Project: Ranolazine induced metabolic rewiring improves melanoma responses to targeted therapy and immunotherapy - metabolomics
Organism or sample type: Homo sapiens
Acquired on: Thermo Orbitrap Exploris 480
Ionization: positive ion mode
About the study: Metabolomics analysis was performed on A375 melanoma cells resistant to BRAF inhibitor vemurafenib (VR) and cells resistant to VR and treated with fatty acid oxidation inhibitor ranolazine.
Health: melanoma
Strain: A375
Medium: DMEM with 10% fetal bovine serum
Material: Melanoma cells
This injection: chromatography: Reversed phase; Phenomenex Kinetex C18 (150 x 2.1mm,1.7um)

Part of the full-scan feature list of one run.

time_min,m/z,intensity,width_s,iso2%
1.32,99.014,8.0e4,1,-
1.33,130.967,9.4e4,44,-
1.33,100.039,5.7e4,71,-
1.34,99.014,9.7e4,1,-
1.34,113.060,8.2e4,69,-
1.34,166.081,6.0e4,3,-
1.34,189.980,4.7e4,54,-
1.34,87.081,3.1e5,49,-
1.34,284.266,6.8e4,66,-
1.34,84.028,5.3e4,26,-
1.34,105.520,4.2e4,23,-
1.34,88.023,5.2e4,3,-
1.35,79.018,5.3e5,52,-
1.35,186.076,4.8e4,57,-
1.36,99.014,1.1e5,2,-
1.36,83.086,7.3e4,56,-
1.36,122.068,7.0e4,55,-
1.36,88.023,5.8e4,2,-
1.36,250.612,4.5e4,32,-
1.36,295.227,4.1e4,60,-
1.37,185.154,6.1e4,54,-
1.37,283.227,4.5e4,61,-
1.37,110.542,1.4e5,44,-
1.37,92.522,6.6e4,38,-
1.37,166.081,6.4e4,4,-
1.38,125.986,3.2e5,59,-
1.38,90.008,1.1e5,4,-
1.38,445.120,8.4e4,63,-
1.38,281.051,9.3e4,40,-
1.39,173.128,9.2e4,72,-
1.39,241.216,9.1e4,70,-
1.39,110.522,5.3e4,11,-
1.39,126.055,4.6e4,65,-
1.39,88.023,5.6e4,3,-
1.39,298.086,5.6e4,33,-
1.39,113.547,4.1e4,16,-
1.40,87.092,1.0e5,61,-
1.41,99.531,2.4e5,54,-
1.41,135.081,1.0e5,57,-
1.41,194.115,3.3e5,7,-
1.41,371.101,6.0e4,52,-
1.42,101.060,8.0e4,72,-
1.42,114.972,5.2e4,44,-
1.42,236.939,5.0e4,32,-
1.42,99.014,1.1e5,3,-
1.42,150.014,7.8e4,48,-
1.42,88.023,7.4e4,3,-
1.43,90.008,1.0e5,4,-
1.43,149.953,4.1e4,36,-
1.43,151.035,1.1e5,59,-
1.43,239.237,6.2e4,55,-
1.43,199.029,4.6e4,43,-
1.43,131.049,4.1e4,23,-
1.44,145.050,4.3e5,59,-
1.44,298.082,1.7e5,48,-
1.44,224.063,4.9e4,38,-
1.44,111.521,4.1e4,2,-
1.45,149.060,7.0e4,23,-
1.45,171.102,5.6e4,15,-
1.45,90.028,5.5e4,14,-
1.46,115.087,3.3e5,73,-
1.46,167.013,1.7e5,59,-
1.46,300.061,4.6e4,50,-
1.46,159.969,1.1e5,43,-
1.46,227.201,6.2e4,70,-
1.46,102.553,5.1e4,9,-
1.47,227.409,8.2e4,5,-
1.47,93.034,8.2e4,38,-
1.47,71.029,5.9e4,36,-
1.48,70.013,7.0e5,53,-
1.48,223.064,3.0e5,50,-
1.48,97.991,4.5e4,55,-
1.49,99.014,9.8e4,4,-
1.49,88.023,4.5e4,2,-
1.49,207.985,9.1e4,28,-
1.49,74.032,4.8e4,23,-
1.50,83.038,9.7e4,36,-
1.50,90.008,8.3e4,4,-
1.50,110.522,5.8e4,5,-
1.50,269.284,4.1e4,52,-
1.50,99.014,1.1e5,5,-
1.50,132.121,5.3e4,32,-
1.51,148.019,8.5e4,39,-
1.51,103.039,6.9e4,49,-
1.51,403.219,4.5e4,2,-
1.51,176.013,1.6e5,38,-
1.51,171.076,7.7e4,76,-
1.52,299.062,2.1e5,50,-
1.52,299.079,1.2e5,48,-
1.52,194.115,3.1e5,4,-
1.52,104.542,2.4e5,49,-
1.52,132.004,7.8e4,48,-
1.52,83.517,4.6e4,12,-
1.53,117.055,4.7e4,56,-
1.53,111.522,4.5e4,4,-
1.53,90.008,9.2e4,1,-
1.53,198.001,6.6e4,30,-
1.54,82.537,7.1e5,58,-
1.54,360.319,5.0e4,62,-
1.54,120.024,1.1e5,37,-
1.55,83.536,1.0e5,54,-
1.55,143.997,6.8e4,49,-
1.55,159.006,6.0e4,35,-
1.56,130.008,2.2e5,38,-
1.56,171.993,1.2e5,46,-
1.56,173.030,5.9e4,40,-
1.57,131.118,8.1e5,66,-
1.57,87.004,9.3e4,38,-
1.57,117.066,5.8e4,73,-
1.57,194.115,3.6e5,5,-
1.57,162.998,6.2e4,33,-
1.57,267.268,6.8e4,64,-
1.58,143.040,1.9e5,43,-
1.59,115.039,8.0e4,61,-
1.60,88.023,6.1e4,2,-
1.61,76.039,4.6e5,77,-
1.61,159.102,4.1e4,20,-
1.61,139.982,4.7e4,27,-
1.62,171.102,5.3e4,6,-
1.62,90.008,1.2e5,5,-
1.62,115.050,4.3e4,57,-
1.63,88.023,4.8e4,2,-
1.63,110.522,4.5e4,1,-
1.63,99.014,1.1e5,8,-
1.65,129.066,9.6e4,63,-
1.66,127.039,1.9e5,73,-
1.66,88.023,4.6e4,2,-
1.66,100.011,4.6e4,23,-
1.67,110.522,5.2e4,6,-
1.68,148.977,6.0e4,41,-
1.68,158.961,8.3e5,45,-
1.69,176.972,1.1e5,39,-
1.69,124.039,7.2e4,74,-
1.70,308.091,8.8e4,6,-
1.70,403.219,4.2e4,5,-
1.70,186.993,6.8e4,26,-
1.70,102.128,9.8e4,11,-
1.70,143.034,8.7e4,67,-
1.70,156.966,6.0e4,18,-
1.71,194.118,2.2e5,2,-
1.71,403.247,5.9e4,9,-
1.71,88.023,4.2e4,2,-
1.71,186.956,3.3e5,38,-
1.72,210.113,9.6e4,2,-
1.72,90.008,9.3e4,5,-
1.72,233.150,4.5e4,2,-
1.72,112.112,4.1e4,10,-
1.73,247.167,2.1e5,1,-
1.73,184.097,4.7e4,6,-
1.73,242.100,8.8e5,2,-
1.73,173.078,2.8e5,2,-
1.73,122.097,1.4e5,3,-
1.73,178.123,9.5e4,2,-
1.73,151.096,8.1e4,2,-
1.73,202.107,7.2e4,2,-
1.73,150.049,5.3e4,2,-
1.73,159.055,5.1e4,2,-
1.73,158.036,4.2e4,3,-
1.74,396.544,1.6e5,2,-
1.75,166.086,4.7e5,2,-
1.75,184.058,1.1e5,7,-
1.75,247.129,5.5e4,2,-
1.75,120.081,5.0e4,1,-
1.75,195.123,5.5e5,1,-
1.75,417.549,1.6e5,1,-
1.75,240.181,6.6e4,2,-
1.76,229.155,3.0e5,2,-
1.76,231.084,1.5e5,2,-
1.76,169.086,9.5e4,63,-
1.76,241.180,4.4e4,63,-
1.76,177.055,4.3e4,52,-
1.76,439.101,1.5e5,2,-
1.77,256.175,4.9e5,1,-
1.77,146.118,3.1e5,1,-
1.77,284.207,2.4e5,1,-
1.77,348.070,2.1e5,2,-
1.77,786.165,9.8e4,1,-
1.77,110.522,8.7e4,2,-
1.77,277.105,6.2e4,1,-
1.77,222.113,5.2e4,13,-
1.77,827.441,4.5e4,5,-
1.77,159.092,6.3e5,1,-
1.77,261.144,5.7e5,1,-
1.77,409.187,4.3e5,1,-
1.77,146.060,3.5e5,1,-
1.77,227.079,3.5e5,1,-
1.77,275.110,3.1e5,1,-
1.77,206.094,2.8e5,1,-
1.77,607.323,2.4e5,1,-
1.77,170.060,2.2e5,1,-
1.77,271.227,1.5e5,84,-
1.77,157.097,1.4e5,79,-
1.77,441.189,1.4e5,9,-
1.77,130.065,1.4e5,1,-
1.77,189.068,1.2e5,1,-
1.77,99.014,1.0e5,4,-
1.77,144.081,8.0e4,1,-
1.77,249.061,6.5e4,1,-
1.77,214.180,6.0e4,36,-
1.77,295.165,5.1e4,2,-
1.77,168.102,4.2e4,55,-
1.78,305.157,8.2e5,1,-
1.78,231.170,2.4e5,2,-
1.78,227.410,1.6e5,2,-
1.78,328.233,6.9e4,1,-
1.78,123.040,5.7e4,5,-
1.78,172.097,5.4e4,14,-
1.78,243.195,5.1e4,15,-
1.78,121.966,4.5e4,4,-
1.78,111.055,4.4e4,13,-
1.78,294.993,4.1e4,1,-
1.78,283.175,7.7e5,1,-
1.78,102.034,6.4e5,65,-
1.78,227.408,1.2e5,6,-
1.78,229.137,1.1e5,2,-
1.78,244.658,1.1e5,1,-
1.78,203.091,8.4e4,1,-
1.78,314.181,8.1e4,2,-
1.78,244.154,7.7e4,1,-
1.78,197.128,7.4e4,1,-
1.79,349.183,3.2e5,1,-
1.79,327.201,3.0e5,1,-
1.79,99.081,2.3e5,2,-
1.79,180.102,2.1e5,1,-
1.79,319.136,1.2e5,2,-
1.79,295.129,8.5e4,2,-
1.79,263.139,7.7e4,2,-
1.79,102.536,6.4e4,13,-
1.79,297.154,4.6e4,2,-
1.79,344.228,8.0e5,1,-
1.79,157.084,6.7e5,2,-
1.79,246.170,5.7e5,1,-
1.79,135.102,4.2e5,2,-
1.79,227.089,1.6e5,1,-
1.79,358.207,1.2e5,1,-
1.79,201.110,1.1e5,3,-
1.79,265.155,6.8e4,1,-
1.79,89.060,5.0e4,4,-
1.79,388.254,5.5e5,1,-
1.79,245.186,5.1e5,1,-
1.79,534.647,1.9e5,1,-
1.79,272.186,1.9e5,1,-
1.79,371.228,1.8e5,1,-
1.79,691.028,1.8e5,1,-
1.79,393.210,1.6e5,1,-
1.79,401.237,1.3e5,1,-
1.79,401.488,1.0e5,1,-
1.79,183.099,8.9e4,2,-
1.79,363.163,8.9e4,1,-
1.79,209.138,6.9e4,2,-
1.79,211.094,4.9e4,4,-
1.79,269.099,4.6e4,3,-
1.80,432.280,4.0e5,1,-
1.80,254.102,1.3e5,1,-
1.80,225.110,1.3e5,3,-
1.80,402.233,1.0e5,1,-
1.80,377.146,8.8e4,1,-
1.80,99.014,7.3e4,2,-
1.80,227.175,6.5e4,2,-
1.80,334.222,5.0e4,1,-
1.80,150.128,4.5e4,4,-
1.80,130.159,3.7e5,1,-
1.80,219.113,3.4e5,1,-
1.80,476.307,2.3e5,1,-
1.80,451.831,1.6e5,2,-
1.80,202.086,1.4e5,1,-
1.80,437.236,1.2e5,1,-
1.80,415.254,1.0e5,1,-
1.80,876.451,1.0e5,1,-
1.80,876.786,6.9e4,1,-
1.80,299.146,6.8e4,2,-
1.80,446.260,6.2e4,1,-
1.80,275.146,4.1e4,2,-
1.81,335.106,8.4e5,1,-
1.81,190.090,6.0e5,1,-
1.81,84.081,3.8e5,36,-
1.81,293.100,3.1e5,1,-
1.81,192.069,2.5e5,1,-
1.81,289.162,2.3e5,2,-
1.81,520.333,1.7e5,1,-
1.81,279.170,1.5e5,1,-
1.81,210.135,1.5e5,1,-
1.81,267.180,1.1e5,2,-
1.81,245.136,1.0e5,2,-
1.81,886.115,8.8e4,1,-
1.81,481.262,7.8e4,1,-
1.81,318.228,7.5e4,1,-
1.81,165.076,7.4e4,1,-
1.81,155.070,7.1e4,50,-
1.81,173.081,6.9e4,4,-
1.81,174.112,6.8e4,3,-
1.81,270.191,5.2e4,1,-
1.81,184.170,5.0e4,2,-
1.81,129.055,4.2e4,57,-
1.81,257.100,4.5e5,2,-
1.81,217.107,1.5e5,2,-
1.81,220.118,1.4e5,2,-
1.81,564.359,1.1e5,1,-
1.81,144.066,9.5e4,19,-
1.81,222.079,7.3e4,1,-
1.81,167.070,4.5e4,6,-
1.81,159.102,4.1e4,5,-
1.82,190.107,2.1e5,1,-
1.82,156.102,1.2e5,78,-
1.82,229.236,6.2e4,74,-
1.82,179.128,5.5e4,2,-
1.82,357.188,5.1e4,1,-
1.82,260.186,5.0e4,2,-
1.82,153.127,4.7e4,13,-
1.82,114.091,3.4e5,2,-
1.82,144.102,1.8e5,81,-
1.82,160.170,1.3e5,1,-
1.82,189.149,1.1e5,2,-
1.82,159.084,1.1e5,4,-
1.82,117.091,9.4e4,3,-
1.82,263.098,8.4e4,2,-
1.82,481.400,7.9e4,1,-
1.82,419.264,7.6e4,1,-
1.82,162.076,6.7e4,17,-
1.82,91.039,6.3e4,3,-
1.82,314.217,4.6e4,1,-
1.83,193.143,3.9e5,2,-
1.83,459.257,2.6e5,2,-
1.83,231.123,1.7e5,2,-
1.83,273.097,1.4e5,82,-
1.83,271.115,1.4e5,2,-
1.83,437.275,1.1e5,2,-
1.83,297.131,1.1e5,4,-
1.83,217.034,6.2e4,75,-
1.83,181.086,6.1e4,8,-
1.83,229.105,5.3e4,4,-
1.83,379.249,4.5e4,1,-
1.83,213.110,4.5e5,2,-
1.83,309.131,2.8e5,3,-
1.83,171.138,2.2e5,2,-
1.83,239.175,1.4e5,2,-
1.83,211.130,1.1e5,2,-
1.83,199.096,8.5e4,6,-
1.83,198.128,7.6e4,2,-
1.83,223.154,7.1e4,2,-
1.83,167.034,6.4e4,2,-
1.83,238.201,6.3e4,1,-
1.83,225.196,5.7e4,19,-
1.83,97.101,4.9e4,2,-
1.83,129.018,4.1e4,59,-
1.84,170.118,3.8e5,2,-
1.84,210.110,2.7e5,2,-
1.84,149.023,2.6e5,4,-
1.84,188.128,1.9e5,2,-
1.84,330.163,1.9e5,79,-
1.84,180.099,1.7e5,64,-
1.84,239.089,1.1e5,2,-
1.84,304.176,1.0e5,3,-
1.84,191.128,8.6e4,1,-
1.84,239.125,7.6e4,3,-
1.84,211.097,5.7e4,4,-
1.84,195.100,5.3e4,5,-
1.84,251.089,4.9e4,4,-
1.84,213.142,6.3e5,2,-
1.84,363.238,6.0e5,3,-
1.84,171.099,5.6e5,2,-
1.84,361.222,5.2e5,85,-
1.84,183.102,2.9e5,4,-
1.84,267.120,1.4e5,3,-
1.84,223.094,1.2e5,4,-
1.84,182.190,1.1e5,1,-
1.84,269.172,9.4e4,1,-
1.84,331.139,9.1e4,2,-
1.84,149.117,8.4e4,2,-
1.84,237.170,7.4e4,1,-
1.84,281.095,7.2e4,1,-
1.84,157.086,7.0e4,30,-
1.84,273.133,6.9e4,2,-
1.84,125.060,6.5e4,7,-
1.84,371.131,6.2e4,1,-
1.84,118.032,5.9e4,2,-
1.84,347.204,5.2e4,2,-
1.84,234.134,4.9e4,2,-
1.84,218.211,4.6e5,1,-
1.84,385.220,4.3e5,3,-
1.84,174.185,4.0e5,1,-
1.84,113.096,3.2e5,2,-
1.84,185.081,1.3e5,5,-
1.84,259.153,1.2e5,4,-
1.84,115.075,1.2e5,8,-
1.84,281.136,9.6e4,4,-
1.84,281.175,7.9e4,1,-
1.84,331.175,6.7e4,1,-
1.84,282.191,6.6e4,1,-
1.84,318.300,5.6e4,1,-
1.84,122.547,4.9e4,3,-
1.84,186.185,4.9e4,14,-
1.85,295.115,4.9e5,2,-
1.85,111.117,3.1e5,2,-
1.85,169.086,3.1e5,6,-
1.85,209.078,1.1e5,4,-
1.85,99.014,1.0e5,4,-
1.85,291.196,9.8e4,2,-
1.85,187.096,9.5e4,6,-
1.85,380.264,9.4e4,1,-
